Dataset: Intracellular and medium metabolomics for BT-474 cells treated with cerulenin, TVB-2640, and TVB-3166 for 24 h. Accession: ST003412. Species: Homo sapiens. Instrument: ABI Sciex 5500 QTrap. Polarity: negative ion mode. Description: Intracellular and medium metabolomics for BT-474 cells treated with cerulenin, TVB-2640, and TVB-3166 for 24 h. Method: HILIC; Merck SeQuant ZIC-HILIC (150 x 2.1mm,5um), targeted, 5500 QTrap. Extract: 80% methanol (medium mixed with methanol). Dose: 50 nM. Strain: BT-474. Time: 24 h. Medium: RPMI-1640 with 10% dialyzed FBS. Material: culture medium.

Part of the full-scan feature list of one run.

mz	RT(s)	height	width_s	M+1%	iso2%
93.035	63	1.6e2	5	-	-
255.230	81	2.0e5	15	-	-
253.217	82	2.7e4	13	-	-
269.249	82	1.4e4	15	-	-
227.202	84	9.2e3	14	-	-
93.035	87	3.3e3	10	-	-
78.960	94	2.5e2	5	-	-
78.960	96	2.5e2	7	-	-
78.960	105	1.6e2	10	-	-
93.035	106	2.4e6	5	-	-
195.045	106	1.5e6	5	-	-
78.960	117	2.1e2	6	-	-
78.960	128	1.6e2	10	-	-
78.960	130	2.1e2	7	-	-
93.035	149	1.1e5	13	-	-
195.045	149	7.2e4	12	-	-
78.960	156	1.6e2	6	-	-
88.052	161	1.2e5	7	-	-
73.030	163	1.2e5	8	-	-
78.960	163	3.3e2	3	-	-
87.009	164	6.1e2	5	-	-
71.014	194	2.7e5	11	-	-
87.009	194	1.7e5	12	-	-
78.960	198	2.5e2	4	-	-
147.045	230	7.1e5	12	-	-
78.960	230	2.9e2	5	-	-
44.998	232	1.4e6	120	-	-
78.960	234	4.1e2	4	-	-
78.960	237	3.0e2	4	-	-
408.011	238	1.2e2	5	-	-
78.960	239	3.5e2	3	-	-
78.960	245	3.5e2	5	-	-
78.960	247	3.5e2	3	-	-
78.960	255	3.0e2	8	-	-
78.960	265	3.7e2	3	-	-
78.960	267	4.7e2	4	-	-
78.960	268	2.1e2	3	-	-
78.960	272	5.3e2	6	-	-
78.960	280	4.1e2	2	-	-
78.960	286	4.7e2	5	-	-
408.011	288	4.0e2	5	-	-
78.960	293	1.3e3	4	-	-
78.960	298	1.0e3	3	-	-
78.960	317	7.7e2	5	-	-
78.960	318	3.8e2	4	-	-
408.011	321	1.3e2	21	-	-
78.960	322	5.8e2	3	-	-
78.960	327	7.7e2	3	-	-
78.960	330	5.8e2	3	-	-
78.960	331	6.7e2	6	-	-
120.012	335	3.1e4	7	-	-
78.960	340	4.1e2	3	-	-
78.960	341	6.7e2	3	-	-
78.960	349	7.0e2	7	-	-
78.960	355	4.8e2	7	-	-
87.009	361	4.2e3	61	-	-
408.011	364	4.0e2	4	-	-
128.035	366	1.1e3	6	-	-
78.960	374	5.8e2	13	-	-
88.040	377	6.2e4	3	-	-
78.960	379	6.7e2	8	-	-
88.040	381	2.6e5	2	-	-
88.040	382	2.9e5	8	-	-
102.056	385	8.5e6	10	-	-
128.035	385	3.8e6	9	-	-
99.009	386	3.7e3	11	-	-
78.960	388	4.8e2	6	-	-
79.957	389	4.3e4	33	-	-
88.040	397	3.4e6	5	-	-
115.004	397	1.1e6	4	-	-
88.040	400	4.2e6	8	-	-
115.004	401	1.3e6	7	-	-
99.009	416	7.1e3	10	-	-
73.033	416	5.4e4	9	-	-
78.960	430	3.8e2	5	-	-
115.004	432	8.7e3	4	-	-
120.012	438	3.2e6	10	-	-
74.007	438	8.3e5	10	-	-
115.004	454	2.9e5	9	-	-
71.014	454	2.9e4	11	-	-
71.014	455	1.1e5	9	-	-
78.960	455	1.4e3	4	-	-
173.009	457	5.0e3	15	-	-
111.009	458	3.8e4	46	-	-
78.960	481	1.5e3	7	-	-
161.046	486	2.6e2	8	-	-
78.960	498	1.4e3	6	-	-
111.009	520	3.1e4	6	-	-
173.009	520	3.3e3	8	-	-
78.960	529	8.3e2	4	-	-
78.960	533	9.3e2	3	-	-
78.960	543	1.0e3	5	-	-
74.007	548	2.0e3	5	-	-
156.078	774	2.3e5	17	-	-
131.083	775	3.6e6	18	-	-
